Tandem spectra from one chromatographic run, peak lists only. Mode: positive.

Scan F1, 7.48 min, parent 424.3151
Mass|relative abundance
136.0454|0.06
150.0620|0.04
178.0966|0.03
206.1316|0.03
220.1476|0.03
360.3144|0.12
361.3186|0.03
409.2915|0.03
422.2979|0.04
424.3148|1.00

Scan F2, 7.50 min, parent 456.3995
Mass|relative abundance
84.9928|0.64
144.0748|0.10
295.2848|0.04
397.3246|0.14
398.3280|0.04
456.3999|1.00

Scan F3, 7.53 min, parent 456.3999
Mass|relative abundance
84.9932|0.63
85.9968|0.03
144.0751|0.11
295.2852|0.05
397.3257|0.16
398.3228|0.05
456.3986|1.00

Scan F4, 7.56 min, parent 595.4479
Mass|relative abundance
172.0765|0.14
181.0833|0.05
309.2062|1.00
310.2100|0.22
593.2767|0.06

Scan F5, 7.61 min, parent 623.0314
Mass|relative abundance
393.9621|0.17
413.9682|0.11
415.9648|0.10
455.9807|0.16
475.9887|0.18
477.9841|0.33
540.0034|0.82
541.0067|0.10
558.0146|0.27
623.0323|1.00

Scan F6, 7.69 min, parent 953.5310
Mass|relative abundance
184.0524|0.04
639.4048|0.02
641.4197|0.02
651.3003|0.09
652.3072|0.04
705.3462|0.03
706.3494|0.02
791.4698|0.02
951.5776|0.03
953.5296|1.00

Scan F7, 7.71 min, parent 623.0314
Mass|relative abundance
393.9619|0.16
413.9700|0.11
415.9660|0.10
455.9808|0.14
475.9883|0.17
477.9838|0.29
540.0031|0.79
541.0057|0.08
558.0141|0.25
623.0316|1.00

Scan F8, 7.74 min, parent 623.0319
Mass|relative abundance
393.9617|0.16
413.9690|0.10
415.9649|0.10
455.9808|0.14
475.9890|0.16
477.9850|0.30
540.0038|0.72
541.0068|0.09
558.0150|0.24
623.0317|1.00

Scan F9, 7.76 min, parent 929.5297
Mass|relative abundance
184.0511|0.01
337.1675|0.02
566.5491|0.01
653.3144|0.08
654.3166|0.02
655.3223|0.01
679.3331|0.05
680.3354|0.01
767.4780|0.01
929.5285|1.00

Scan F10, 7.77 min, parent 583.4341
Mass|relative abundance
119.0556|0.64
121.0702|0.53
161.1075|0.67
171.0934|0.71
173.1092|0.67
241.1779|0.58
307.2132|0.55
511.2081|0.53
543.2411|0.66
583.4323|1.00

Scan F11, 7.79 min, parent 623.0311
Mass|relative abundance
393.9638|0.17
413.9693|0.12
415.9651|0.11
455.9828|0.17
475.9898|0.15
477.9849|0.33
540.0032|0.83
541.0078|0.10
558.0141|0.27
623.0320|1.00

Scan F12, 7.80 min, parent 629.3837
Mass|relative abundance
177.0688|0.14
185.1089|0.17
297.1714|0.15
315.1826|0.35
325.2006|0.21
341.1956|0.48
559.1311|0.17
582.4345|0.17
626.4268|0.67
627.4323|1.00

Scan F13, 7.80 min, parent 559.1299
Mass|relative abundance
147.0896|0.04
223.0424|0.03
224.0428|0.03
299.0526|0.04
355.0609|0.03
357.0521|0.04
457.2839|0.04
541.4199|0.03
557.3873|0.03
559.1287|1.00

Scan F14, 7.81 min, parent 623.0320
Mass|relative abundance
393.9632|0.20
413.9695|0.10
415.9652|0.11
455.9818|0.18
475.9884|0.18
477.9832|0.33
540.0026|0.88
541.0052|0.11
558.0135|0.27
623.0307|1.00

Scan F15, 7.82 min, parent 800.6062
Mass|relative abundance
104.0749|0.17
132.0732|0.08
184.0507|0.45
185.0542|0.06
797.6259|0.04
798.6418|0.02
800.6075|1.00

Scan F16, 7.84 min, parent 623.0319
Mass|relative abundance
331.9405|0.10
393.9629|0.21
413.9704|0.14
415.9647|0.11
455.9821|0.16
475.9898|0.22
477.9849|0.34
540.0034|0.96
558.0145|0.28
623.0320|1.00

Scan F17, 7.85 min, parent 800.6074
Mass|relative abundance
104.0745|0.16
132.0739|0.09
184.0512|0.53
185.0540|0.06
797.6238|0.02
800.6082|1.00

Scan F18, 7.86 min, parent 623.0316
Mass|relative abundance
393.9618|0.17
413.9709|0.11
415.9654|0.12
455.9818|0.15
475.9889|0.17
477.9850|0.32
540.0034|0.83
558.0146|0.29
621.3908|0.09
623.0313|1.00

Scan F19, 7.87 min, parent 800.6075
Mass|relative abundance
86.0588|0.02
104.0745|0.17
132.0733|0.07
178.0867|0.02
184.0506|0.43
185.0546|0.07
361.2639|0.02
797.6227|0.04
798.6363|0.02
800.6083|1.00

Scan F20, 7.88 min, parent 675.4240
Mass|relative abundance
339.1813|0.22
341.1972|1.00
342.1984|0.28
343.2125|0.40
355.1753|0.22
356.1822|0.14
357.1953|0.22
371.1732|0.25
673.4090|0.38
675.4235|0.33

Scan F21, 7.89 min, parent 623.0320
Mass|relative abundance
393.9631|0.19
413.9698|0.14
415.9652|0.10
455.9820|0.15
475.9904|0.17
477.9838|0.32
540.0034|0.86
541.0075|0.09
558.0149|0.27
623.0317|1.00

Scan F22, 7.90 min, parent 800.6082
Mass|relative abundance
104.0743|0.17
132.0737|0.09
184.0503|0.46
185.0546|0.06
797.6345|0.03
800.6087|1.00

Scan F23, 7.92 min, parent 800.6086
Mass|relative abundance
86.0609|0.03
104.0744|0.20
132.0734|0.08
184.0507|0.52
185.0534|0.07
797.6242|0.04
800.6081|1.00

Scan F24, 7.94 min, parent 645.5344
Mass|relative abundance
264.2527|0.80
280.2482|0.40
500.4794|0.33
502.4953|1.00
503.4982|0.44
518.4893|0.34
520.5043|0.92
521.5080|0.41
522.5202|0.42
643.4336|0.45

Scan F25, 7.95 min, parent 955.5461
Mass|relative abundance
517.2723|0.01
679.3309|0.10
680.3331|0.03
681.3375|0.01
793.4938|0.01
794.4971|0.01
955.5468|1.00

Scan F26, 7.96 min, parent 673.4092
Mass|relative abundance
213.0686|0.46
255.1192|0.21
339.1814|0.17
340.1898|1.00
341.1948|0.44
355.1787|0.12
356.1853|0.55
357.1911|0.28
671.5099|0.11
673.4092|0.67

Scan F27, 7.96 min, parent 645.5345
Mass|relative abundance
264.2538|0.72
280.2486|0.36
500.4816|0.30
502.4969|1.00
503.4985|0.32
518.4888|0.26
520.5060|0.87
521.5103|0.39
522.5216|0.49
643.4305|0.42

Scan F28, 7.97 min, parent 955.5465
Mass|relative abundance
517.2707|0.01
653.3175|0.02
654.3218|0.01
679.3326|0.09
680.3367|0.04
681.3402|0.01
705.3518|0.01
793.4935|0.02
794.4975|0.01
955.5463|1.00

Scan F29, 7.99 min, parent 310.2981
Mass|relative abundance
83.0495|0.11
91.0209|0.09
93.0353|0.07
97.0686|0.17
100.0402|0.07
105.0388|0.10
123.0856|0.07
142.0507|0.06
268.2851|0.16
310.2979|1.00

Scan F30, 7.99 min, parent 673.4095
Mass|relative abundance
339.1815|0.75
340.1910|0.51
341.1972|1.00
355.1793|0.86
355.2145|0.48
356.1841|0.85
357.1915|0.47
528.5112|0.54
671.4076|0.62
673.4114|0.98

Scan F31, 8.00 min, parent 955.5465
Mass|relative abundance
347.0833|0.01
491.2562|0.01
653.3172|0.08
654.3166|0.03
679.3358|0.01
705.3489|0.03
706.3514|0.01
793.4960|0.01
955.5459|1.00

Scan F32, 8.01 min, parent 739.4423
Mass|relative abundance
184.0507|1.00
185.0536|0.06
489.2435|0.05
739.4410|0.26

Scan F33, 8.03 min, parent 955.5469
Mass|relative abundance
347.0852|0.01
491.2579|0.01
653.3170|0.08
654.3168|0.03
679.3320|0.01
705.3531|0.03
706.3513|0.01
793.4958|0.01
952.5778|0.01
955.5461|1.00

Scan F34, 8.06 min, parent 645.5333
Mass|relative abundance
264.2523|0.66
280.2494|0.41
500.4779|0.33
502.4947|1.00
503.4968|0.39
518.4877|0.31
520.5068|0.95
521.5088|0.34
522.5215|0.56
643.4308|0.56

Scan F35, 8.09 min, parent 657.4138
Mass|relative abundance
84.9926|0.14
339.1827|0.25
340.1876|0.14
341.1972|0.58
355.1783|0.30
357.1926|0.22
654.5677|1.00
655.3984|0.30
655.5696|0.50
657.4134|0.62

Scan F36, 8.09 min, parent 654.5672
Mass|relative abundance
84.9931|0.12
145.0359|0.07
339.1815|0.13
339.2416|0.14
341.1977|0.55
342.2038|0.07
355.1787|0.25
357.1925|0.11
652.5457|0.06
654.5676|1.00

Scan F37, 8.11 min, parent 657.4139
Mass|relative abundance
84.9924|0.11
339.1829|0.15
341.1979|1.00
342.2010|0.21
355.1772|0.16
357.1920|0.11
654.5690|0.66
655.4020|0.15
655.5714|0.33
657.4142|0.62

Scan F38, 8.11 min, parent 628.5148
Mass|relative abundance
84.9930|0.09
95.0510|0.04
144.0727|0.04
145.0226|0.11
151.1215|0.06
169.1350|0.08
204.1003|0.05
625.4213|0.13
626.4301|0.08
628.5144|1.00

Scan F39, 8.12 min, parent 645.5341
Mass|relative abundance
264.2521|0.76
280.2490|0.43
500.4769|0.27
502.4957|0.89
503.4981|0.36
518.4914|0.27
520.5066|1.00
521.5089|0.39
522.5194|0.53
643.4344|0.41

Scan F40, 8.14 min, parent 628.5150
Mass|relative abundance
84.9931|0.13
95.0513|0.05
145.0221|0.12
151.1213|0.10
169.1343|0.09
204.1030|0.06
339.1830|0.06
625.4225|0.17
626.4236|0.09
628.5143|1.00

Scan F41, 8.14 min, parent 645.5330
Mass|relative abundance
264.2527|0.72
280.2495|0.31
341.1973|0.32
342.2020|0.31
502.4939|0.95
518.4894|0.32
520.5057|1.00
521.5079|0.40
522.5195|0.49
643.4294|0.53

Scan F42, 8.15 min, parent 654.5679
Mass|relative abundance
84.9932|0.15
339.1836|0.09
339.2429|0.12
340.1892|0.05
341.1954|0.16
355.1797|0.14
357.1941|0.08
652.5060|0.05
652.5509|0.06
654.5677|1.00

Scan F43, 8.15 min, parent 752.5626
Mass|relative abundance
105.0359|0.07
184.0501|0.32
203.1599|0.09
269.2124|0.07
307.2858|0.10
361.2634|1.00
362.2684|0.25
392.2846|0.23
611.5373|0.10
654.4636|0.08

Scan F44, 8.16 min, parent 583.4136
Mass|relative abundance
119.0547|1.00
133.0732|0.73
145.0747|0.95
147.0908|0.74
157.0760|0.90
159.0916|0.71
161.1074|0.81
171.0934|0.96
183.0935|0.83
333.2313|0.72

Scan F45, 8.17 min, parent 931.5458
Mass|relative abundance
184.0498|0.02
566.5453|0.06
567.5527|0.02
655.3341|0.03
656.3385|0.02
679.3289|0.06
680.3351|0.02
765.4592|0.02
927.7267|0.02
931.5449|1.00

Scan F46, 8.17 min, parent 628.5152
Mass|relative abundance
84.9935|0.06
145.0226|0.14
145.0747|0.03
151.1213|0.06
169.1353|0.06
339.1800|0.04
341.1990|0.08
625.4195|0.15
626.4254|0.12
628.5151|1.00

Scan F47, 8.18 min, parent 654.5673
Mass|relative abundance
84.9925|0.14
237.2037|0.04
339.1821|0.13
339.2429|0.18
341.1974|0.16
355.1766|0.07
357.1956|0.05
371.1756|0.04
652.5559|0.07
654.5675|1.00

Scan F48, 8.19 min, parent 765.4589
Mass|relative abundance
184.0507|1.00
185.0540|0.04
489.2407|0.12
517.2722|0.10
765.4587|0.74

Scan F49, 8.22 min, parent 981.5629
Mass|relative abundance
333.2323|0.01
347.0847|0.01
679.3323|0.08
680.3361|0.03
681.3427|0.01
705.3479|0.03
706.3522|0.01
819.5087|0.02
820.5126|0.01
981.5622|1.00

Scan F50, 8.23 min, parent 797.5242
Mass|relative abundance
104.0744|0.17
132.0735|0.08
184.0509|1.00
185.0541|0.07

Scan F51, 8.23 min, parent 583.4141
Mass|relative abundance
119.0545|0.91
145.0748|0.82
157.0755|1.00
159.0903|0.68
169.0757|0.64
171.0928|0.81
173.1090|0.75
183.0943|0.75
195.0938|0.64
209.1129|0.94

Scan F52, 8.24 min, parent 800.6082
Mass|relative abundance
86.0612|0.02
104.0744|0.23
124.9696|0.02
132.0736|0.09
178.0840|0.02
184.0507|0.28
185.0536|0.03
472.3569|0.01
797.6340|0.02
800.6084|1.00

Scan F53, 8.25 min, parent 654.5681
Mass|relative abundance
84.9928|0.13
339.1814|0.07
339.2421|0.16
340.2432|0.03
341.1984|0.14
355.1778|0.08
357.1929|0.04
371.1715|0.04
652.5574|0.04
654.5670|1.00

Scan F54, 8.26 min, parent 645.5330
Mass|relative abundance
264.2523|0.69
280.2494|0.37
500.4806|0.42
502.4949|0.93
503.4996|0.38
518.4880|0.41
520.5073|1.00
521.5101|0.34
522.5194|0.56
643.4326|0.77

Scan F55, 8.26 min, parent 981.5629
Mass|relative abundance
653.3144|0.02
679.3317|0.04
680.3251|0.02
705.3453|0.03
731.3657|0.02
819.5018|0.01
977.6553|0.02
978.7166|0.01
979.6154|0.02
981.5619|1.00

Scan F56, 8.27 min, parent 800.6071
Mass|relative abundance
104.0745|0.21
105.0771|0.01
132.0733|0.08
178.0851|0.02
184.0508|0.27
185.0538|0.02
307.2151|0.01
472.3603|0.01
797.6235|0.01
800.6077|1.00

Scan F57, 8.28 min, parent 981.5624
Mass|relative abundance
184.0518|0.01
574.3939|0.01
653.3121|0.02
654.3238|0.02
679.3316|0.01
731.3663|0.04
732.3646|0.02
819.5034|0.02
979.6575|0.01
981.5638|1.00

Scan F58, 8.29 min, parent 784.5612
Mass|relative abundance
104.0757|0.10
121.0701|0.10
184.0520|1.00
196.0535|0.13
273.2056|0.15
280.2500|0.61
552.4755|0.17
553.4788|0.12
781.4672|0.17
782.5037|0.10

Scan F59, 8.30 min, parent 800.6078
Mass|relative abundance
86.0611|0.01
104.0746|0.20
105.0782|0.01
132.0733|0.08
178.0839|0.02
184.0507|0.21
185.0540|0.03
472.3603|0.01
797.6299|0.01
800.6079|1.00

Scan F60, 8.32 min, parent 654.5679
Mass|relative abundance
84.9931|0.10
239.2186|0.03
339.1824|0.06
339.2408|0.11
340.2462|0.04
341.1982|0.06
353.1982|0.04
355.1783|0.09
371.1736|0.03
654.5684|1.00

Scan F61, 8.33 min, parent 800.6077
Mass|relative abundance
104.0745|0.15
105.0779|0.02
132.0733|0.08
178.0832|0.02
184.0505|0.23
185.0548|0.03
741.4554|0.01
797.6287|0.02
798.5731|0.01
800.6077|1.00

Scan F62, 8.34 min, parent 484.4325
Mass|relative abundance
84.9929|0.56
85.9959|0.04
95.0515|0.03
104.0744|0.03
109.0694|0.03
144.0740|0.05
425.3551|0.18
426.3606|0.03
484.4309|1.00

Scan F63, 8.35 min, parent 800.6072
Mass|relative abundance
86.0608|0.01
104.0747|0.21
132.0730|0.09
178.0842|0.01
184.0510|0.24
185.0541|0.02
472.3582|0.01
741.4534|0.01
797.6218|0.01
800.6069|1.00

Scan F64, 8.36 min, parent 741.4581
Mass|relative abundance
184.0504|1.00
185.0543|0.06
491.2574|0.22
492.2596|0.08
741.4565|0.78

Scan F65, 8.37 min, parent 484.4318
Mass|relative abundance
84.9927|0.58
85.9980|0.03
144.0742|0.13
184.0482|0.04
425.3554|0.11
427.3632|0.03
481.3582|0.03
481.5504|0.05
482.5540|0.04
484.4308|1.00

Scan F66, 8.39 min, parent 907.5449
Mass|relative abundance
184.0492|0.03
538.5182|0.04
655.3309|0.08
656.3344|0.04
741.4564|0.03
851.5603|0.05
852.5504|0.03
904.5961|0.04
905.6083|0.02
907.5453|1.00

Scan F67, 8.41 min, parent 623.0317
Mass|relative abundance
331.9424|0.10
393.9626|0.18
413.9689|0.14
415.9668|0.14
455.9840|0.15
475.9888|0.22
477.9851|0.35
540.0031|0.88
558.0150|0.27
623.0313|1.00

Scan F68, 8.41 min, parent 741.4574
Mass|relative abundance
184.0507|1.00
185.0536|0.06
489.2405|0.09
493.2740|0.08
613.5540|0.04
741.4572|0.68

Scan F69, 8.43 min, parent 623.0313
Mass|relative abundance
331.9425|0.11
393.9623|0.23
413.9682|0.17
415.9661|0.13
455.9818|0.21
475.9893|0.21
477.9841|0.39
540.0031|1.00
558.0153|0.39
623.0314|1.00

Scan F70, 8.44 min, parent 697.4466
Mass|relative abundance
107.0530|0.06
353.1992|0.78
354.2022|0.19
355.1745|0.05
637.4230|1.00
638.4286|0.51
639.4352|0.11
694.5590|0.05
695.3749|0.08
697.4466|0.16

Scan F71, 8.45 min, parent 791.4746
Mass|relative abundance
104.0747|0.05
184.0506|1.00
489.2452|0.07
607.5057|0.05
731.5036|0.16
732.5076|0.06
788.5807|0.07
789.5174|0.10
789.5814|0.06
791.4753|0.27

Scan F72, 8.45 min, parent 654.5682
Mass|relative abundance
84.9928|0.13
144.0756|0.03
339.1817|0.11
339.2425|0.11
341.1972|0.09
353.1964|0.03
355.1775|0.11
357.1917|0.03
371.1756|0.04
654.5674|1.00

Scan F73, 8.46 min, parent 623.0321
Mass|relative abundance
393.9636|0.16
413.9698|0.12
415.9663|0.13
455.9825|0.15
475.9897|0.19
477.9845|0.30
540.0043|0.77
541.0059|0.10
558.0149|0.26
623.0315|1.00

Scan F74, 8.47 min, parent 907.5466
Mass|relative abundance
184.0511|0.01
207.9776|0.01
313.2612|0.01
651.2974|0.03
652.3054|0.01
659.3625|0.05
660.3685|0.02
745.4869|0.01
851.5594|0.01
907.5453|1.00

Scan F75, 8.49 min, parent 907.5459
Mass|relative abundance
313.2606|0.01
347.0845|0.01
651.2985|0.03
652.3018|0.01
659.3617|0.07
660.3659|0.03
745.4895|0.02
767.4697|0.02
851.5552|0.01
907.5451|1.00

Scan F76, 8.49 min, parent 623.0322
Mass|relative abundance
309.2069|0.21
393.9639|0.18
413.9682|0.11
415.9670|0.11
455.9829|0.17
475.9884|0.17
477.9840|0.30
540.0042|0.86
558.0156|0.28
623.0323|1.00

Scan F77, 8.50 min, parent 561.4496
Mass|relative abundance
133.0728|0.33
135.0883|0.16
147.0905|0.20
213.1440|0.34
231.1552|0.39
282.2652|0.14
305.1996|0.14
313.2608|1.00
314.2632|0.17
559.5142|0.12

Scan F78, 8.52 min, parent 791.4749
Mass|relative abundance
104.0750|0.02
184.0510|0.27
515.2596|0.16
516.2640|0.05
517.2727|0.15
518.2781|0.05
731.5018|0.03
788.6036|0.02
789.5236|0.02
791.4739|1.00

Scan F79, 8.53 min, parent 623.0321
Mass|relative abundance
309.2060|0.61
310.2092|0.13
337.1662|0.17
393.9622|0.15
455.9833|0.15
475.9884|0.15
477.9850|0.30
540.0030|0.78
558.0145|0.20
623.0312|1.00

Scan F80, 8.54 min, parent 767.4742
Mass|relative abundance
184.0508|1.00
185.0534|0.05
491.2595|0.13
492.2628|0.04
517.2758|0.10
767.4736|0.72

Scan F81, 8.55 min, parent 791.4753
Mass|relative abundance
104.0744|0.06
184.0505|0.79
515.2552|0.15
516.2612|0.07
517.2748|0.15
731.5009|0.09
788.5968|0.06
789.5216|0.05
789.6198|0.06
791.4741|1.00

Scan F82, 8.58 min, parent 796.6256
Mass|relative abundance
104.0745|0.25
132.0733|0.12
184.0507|1.00
185.0542|0.06
796.6229|0.07

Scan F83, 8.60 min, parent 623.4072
Mass|relative abundance
309.2061|1.00
310.2099|0.24
337.1669|0.17
393.9614|0.06
455.9813|0.06
475.9899|0.07
477.9846|0.12
540.0041|0.31
558.0151|0.09
623.4094|0.05

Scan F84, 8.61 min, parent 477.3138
Mass|relative abundance
123.0880|0.06
153.0295|0.35
165.0664|0.14
184.0458|0.06
184.8704|0.06
363.1652|0.06
365.1856|0.24
401.3369|0.05
475.3146|0.10
477.3129|1.00

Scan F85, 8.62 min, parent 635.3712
Mass|relative abundance
321.1703|1.00
322.1734|0.25
337.1658|0.21
338.1709|0.05
339.1807|0.10

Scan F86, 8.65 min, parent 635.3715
Mass|relative abundance
321.1702|1.00
322.1736|0.24
337.1654|0.23
338.1696|0.07
339.1825|0.11

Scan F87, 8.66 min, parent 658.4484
Mass|relative abundance
262.2383|0.33
297.1733|0.34
299.1894|0.37
341.1963|0.44
355.1780|0.27
371.1729|0.27
516.4737|0.25
655.4238|0.45
655.5704|1.00
656.5720|0.39

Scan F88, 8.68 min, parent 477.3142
Mass|relative abundance
125.0306|0.11
135.0152|0.06
153.0282|0.50
154.0322|0.05
171.0416|0.35
305.1597|0.12
365.1845|0.19
366.1869|0.05
417.2907|0.13
477.3141|1.00

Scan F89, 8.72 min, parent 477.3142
Mass|relative abundance
153.0291|0.22
165.0669|0.13
171.0408|0.31
362.2184|0.25
365.1829|0.24
366.1851|0.08
417.2898|0.10
474.3497|0.58
475.3525|0.30
477.3138|1.00

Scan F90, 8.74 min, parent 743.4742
Mass|relative abundance
184.0504|0.32
309.2301|0.02
313.2603|0.04
491.2560|0.13
492.2596|0.04
493.2729|0.11
494.2772|0.03
495.2846|0.02
561.4504|0.03
743.4733|1.00

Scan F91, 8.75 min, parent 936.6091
Mass|relative abundance
566.5498|0.03
679.5858|0.01
743.4747|0.02
767.4858|0.01
768.4702|0.02
793.4933|0.06
794.4939|0.03
798.5500|0.01
933.5816|0.01
936.6077|1.00

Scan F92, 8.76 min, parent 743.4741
Mass|relative abundance
184.0508|0.94
185.0556|0.06
313.2621|0.07
491.2583|0.11
492.2603|0.06
493.2735|0.12
561.4479|0.05
740.5611|0.05
743.4732|1.00

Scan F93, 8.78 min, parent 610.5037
Mass|relative abundance
84.9937|0.08
95.0508|0.04
109.0696|0.06
151.1219|0.08
175.1251|0.05
193.1372|0.09
295.1775|0.23
357.1946|0.05
607.4121|0.06
610.5038|1.00

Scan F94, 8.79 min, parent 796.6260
Mass|relative abundance
104.0747|0.09
132.0735|0.04
184.0506|1.00
185.0540|0.07
796.6255|0.07

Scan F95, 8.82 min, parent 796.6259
Mass|relative abundance
104.0747|0.06
184.0507|1.00
185.0541|0.06
796.6266|0.08

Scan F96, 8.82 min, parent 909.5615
Mass|relative abundance
313.2568|0.01
314.2613|0.01
653.3138|0.03
654.3173|0.01
659.3602|0.06
660.3696|0.02
661.3668|0.01
747.5072|0.01
748.5026|0.01
909.5613|1.00

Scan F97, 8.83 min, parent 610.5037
Mass|relative abundance
84.9925|0.16
151.1209|0.08
193.1361|0.11
295.1766|0.31
296.1791|0.08
311.1502|0.17
341.1971|0.07
357.1933|0.25
567.3987|0.10
610.5029|1.00

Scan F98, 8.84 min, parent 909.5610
Mass|relative abundance
313.2618|0.01
347.0853|0.01
653.3168|0.03
654.3194|0.01
659.3620|0.07
660.3638|0.02
661.3738|0.01
747.5055|0.01
748.5056|0.01
909.5611|1.00

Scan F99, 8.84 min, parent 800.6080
Mass|relative abundance
104.0743|0.17
132.0731|0.07
184.0507|0.93
185.0541|0.11
797.6282|0.07
800.6078|1.00

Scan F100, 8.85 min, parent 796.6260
Mass|relative abundance
104.0746|0.05
184.0507|1.00
185.0538|0.06
796.6249|0.08

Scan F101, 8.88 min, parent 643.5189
Mass|relative abundance
262.2366|0.54
263.2404|0.15
280.2492|0.27
500.4785|0.90
501.4819|0.37
502.4915|0.16
518.4896|1.00
519.4940|0.35
520.5027|0.17
641.4207|0.12

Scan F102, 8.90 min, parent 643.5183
Mass|relative abundance
262.2370|0.63
263.2408|0.13
280.2491|0.23
500.4795|0.92
501.4819|0.38
502.4876|0.09
518.4901|1.00
519.4935|0.34
520.5001|0.11
641.4211|0.06

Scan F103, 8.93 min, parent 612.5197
Mass|relative abundance
84.9927|0.18
177.1400|0.06
195.1537|0.08
257.2312|0.05
295.1766|0.12
297.1928|0.24
298.1959|0.05
357.1939|0.07
610.5031|0.26
612.5193|1.00

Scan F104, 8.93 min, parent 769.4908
Mass|relative abundance
184.0506|1.00
185.0543|0.06
339.2785|0.05
493.2745|0.05
517.2728|0.06
625.5195|0.27
626.5222|0.14
769.4901|0.31

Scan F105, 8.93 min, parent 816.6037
Mass|relative abundance
104.0743|0.17
132.0732|0.08
146.9547|0.11
184.0503|0.17
635.5406|0.11
759.5331|0.35
760.5389|0.15
798.5942|0.30
799.5964|0.16
816.6035|1.00

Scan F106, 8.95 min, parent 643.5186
Mass|relative abundance
262.2372|0.72
263.2404|0.15
280.2490|0.27
281.2528|0.05
500.4791|1.00
501.4828|0.39
502.4870|0.07
518.4903|0.98
519.4936|0.36
520.4976|0.08

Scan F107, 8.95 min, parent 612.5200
Mass|relative abundance
84.9929|0.17
177.1404|0.06
195.1533|0.07
239.2198|0.04
257.2319|0.04
295.1769|0.04
297.1925|0.25
298.1964|0.05
610.5046|0.10
612.5197|1.00

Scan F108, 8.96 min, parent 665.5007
Mass|relative abundance
129.9738|0.12
147.9870|0.86
538.5161|0.10
540.4730|0.91
541.4766|0.33
542.4808|0.05
558.4844|0.96
559.4883|0.33
560.4913|0.09
665.5009|1.00

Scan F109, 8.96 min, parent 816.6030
Mass|relative abundance
104.0744|0.14
132.0731|0.10
146.9552|0.10
184.0508|0.17
635.5386|0.11
759.5349|0.36
760.5374|0.16
798.5927|0.30
799.5970|0.18
816.6025|1.00

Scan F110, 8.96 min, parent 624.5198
Mass|relative abundance
477.9844|0.05
540.0035|0.13
558.0141|0.04
622.0289|1.00
624.5191|0.13

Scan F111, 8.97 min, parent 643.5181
Mass|relative abundance
262.2370|0.75
263.2400|0.16
280.2488|0.29
281.2524|0.05
500.4787|1.00
501.4826|0.41
502.4867|0.07
518.4900|0.96
519.4933|0.37
520.4972|0.07

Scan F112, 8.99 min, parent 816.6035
Mass|relative abundance
104.0744|0.21
132.0728|0.10
146.9543|0.08
184.0505|0.16
635.5387|0.13
759.5317|0.42
760.5340|0.18
798.5915|0.28
799.5952|0.18
816.6036|1.00

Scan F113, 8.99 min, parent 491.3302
Mass|relative abundance
152.0424|0.02
165.0655|0.04
173.1042|0.02
177.0686|0.02
267.0679|0.02
379.2009|0.14
380.2052|0.04
488.3676|0.02
489.4257|0.03
491.3311|1.00

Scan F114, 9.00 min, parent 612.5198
Mass|relative abundance
84.9930|0.20
144.0751|0.04
177.1407|0.06
195.1528|0.08
239.2192|0.04
257.2309|0.04
297.1924|0.26
298.1957|0.05
610.5016|0.03
612.5192|1.00

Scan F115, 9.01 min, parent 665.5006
Mass|relative abundance
129.9737|0.18
147.9867|0.85
538.5163|0.06
540.4724|0.81
541.4755|0.34
542.4784|0.06
558.4839|0.97
559.4885|0.37
560.4910|0.06
665.5004|1.00

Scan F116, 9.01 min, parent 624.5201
Mass|relative abundance
477.9832|0.05
540.0027|0.13
558.0139|0.05
622.0289|1.00
624.5201|0.14

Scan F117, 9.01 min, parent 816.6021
Mass|relative abundance
104.0746|0.17
132.0730|0.10
146.9548|0.15
184.0504|0.18
635.5382|0.16
759.5327|0.50
760.5350|0.25
798.5906|0.31
799.5952|0.18
816.6028|1.00

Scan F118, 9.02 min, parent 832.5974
Mass|relative abundance
104.0738|0.37
132.0737|0.31
184.0521|0.27
665.4927|0.36
666.5020|0.24
706.4906|0.53
746.5244|0.62
747.5266|0.29
829.6435|0.26
832.5969|1.00

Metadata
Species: Sarcophyton glaucum
Instrument: maXis
This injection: genotype: clade D; method: C18 reverse phase, ESI positive, maXis; extract: dichloromethane-methanol (1:1); material: soft coral tissue, dried; latitude and longitude as deposited: 7.08 N, 134.26 E
Dataset: Sarcophyton coral samples from Palau
